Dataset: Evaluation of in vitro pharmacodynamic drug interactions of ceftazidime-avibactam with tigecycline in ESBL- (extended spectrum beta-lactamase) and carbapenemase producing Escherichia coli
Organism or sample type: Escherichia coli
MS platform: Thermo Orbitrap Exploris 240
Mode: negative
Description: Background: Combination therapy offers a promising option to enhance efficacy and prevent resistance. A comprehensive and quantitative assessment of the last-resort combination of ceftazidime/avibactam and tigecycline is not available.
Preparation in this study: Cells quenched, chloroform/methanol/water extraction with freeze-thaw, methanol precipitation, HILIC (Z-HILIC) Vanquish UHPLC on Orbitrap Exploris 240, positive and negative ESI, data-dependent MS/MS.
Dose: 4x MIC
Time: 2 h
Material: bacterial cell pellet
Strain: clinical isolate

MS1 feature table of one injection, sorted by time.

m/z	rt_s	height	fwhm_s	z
245.114	658	6.7e5	5	1
288.120	658	2.5e5	6	1
179.038	658	1.4e5	36	-
155.002	660	4.4e5	7	-
61.018	661	2.0e6	6	-
249.055	661	4.2e5	7	1
131.035	661	3.6e5	9	-
132.868	661	2.6e5	9	-
61.018	662	1.9e6	3	-
116.929	662	3.8e5	12	-
276.023	662	3.2e5	76	-
146.966	664	2.1e6	10	-
116.973	666	9.1e4	17	-
131.035	667	2.8e5	7	-
278.019	667	1.3e5	72	-
61.018	667	1.9e6	2	-
217.003	667	6.8e5	309	-
155.002	667	4.5e5	5	-
127.001	667	3.3e5	20	-
179.038	669	1.4e5	6	-
61.018	669	1.9e6	3	-
272.883	670	1.3e5	22	-
116.929	671	4.4e5	14	-
208.935	671	1.5e5	70	-
350.041	673	8.2e4	12	-
134.895	674	1.4e6	21	-
306.062	674	1.8e5	6	-
329.062	674	1.6e5	9	-
410.062	674	1.2e5	12	-
306.095	674	8.2e4	7	-
61.018	675	2.1e6	6	-
134.895	675	9.8e5	2	-
179.038	675	1.7e5	4	1
613.160	675	4.8e5	5	1
73.030	675	4.5e5	22	-
288.066	675	2.0e5	6	-
325.991	675	1.2e5	5	-
657.124	675	1.2e5	9	1
330.055	675	8.0e4	7	-
328.059	676	1.4e6	11	-
653.139	676	8.0e5	5	1
406.002	676	7.3e5	5	1
307.075	676	6.5e5	5	-
272.089	676	5.2e5	6	1
635.142	676	3.7e5	6	1
344.033	676	3.6e5	11	-
428.059	676	3.2e5	9	1
347.053	676	2.1e5	5	-
675.121	676	1.9e5	7	1
76.520	676	1.5e5	6	-
191.020	676	8.3e4	4	-
332.147	677	1.1e5	6	-
693.118	677	8.6e4	6	-
245.114	677	1.3e6	6	1
187.025	677	9.8e4	6	-
106.041	678	1.3e5	4	-
256.131	678	7.8e4	7	-
697.103	678	7.3e4	9	-
134.895	679	1.1e6	6	-
664.118	679	8.9e4	6	1
444.033	679	8.7e4	9	-
146.966	679	6.4e5	5	-
167.878	679	5.0e5	2	-
309.109	679	1.0e5	6	1
116.929	680	4.0e5	2	-
65.015	680	1.8e5	43	-
110.985	680	7.8e4	13	-
272.883	680	1.1e5	6	-
235.954	680	7.1e4	6	-
167.878	681	8.1e5	4	-
169.877	681	7.3e5	5	-
160.912	681	2.8e5	5	-
158.912	681	2.5e5	5	-
169.875	681	2.5e5	5	-
171.874	681	2.2e5	5	-
208.935	681	1.4e5	6	-
146.966	682	6.4e5	6	-
116.929	682	4.6e5	11	-
134.895	684	1.7e6	6	-
231.024	684	1.8e5	4	-
135.895	684	1.8e5	16	-
121.030	684	1.3e5	71	-
176.843	684	1.3e5	11	-
178.843	684	1.3e5	7	-
178.841	684	9.3e4	6	-
180.840	684	9.0e4	4	-
137.892	684	8.9e4	3	-
236.040	684	7.3e4	4	-
224.068	685	7.2e4	11	-
179.038	685	1.4e5	4	-
133.052	686	2.3e5	3	-
194.997	686	1.5e5	4	-
145.051	686	1.0e5	11	-
601.078	686	8.7e4	5	2
406.002	687	2.5e5	6	1
100.934	687	1.2e5	4	-
61.018	687	2.2e6	11	-
134.895	687	7.4e5	4	-
128.035	687	6.5e5	4	-
662.603	687	4.9e5	5	1
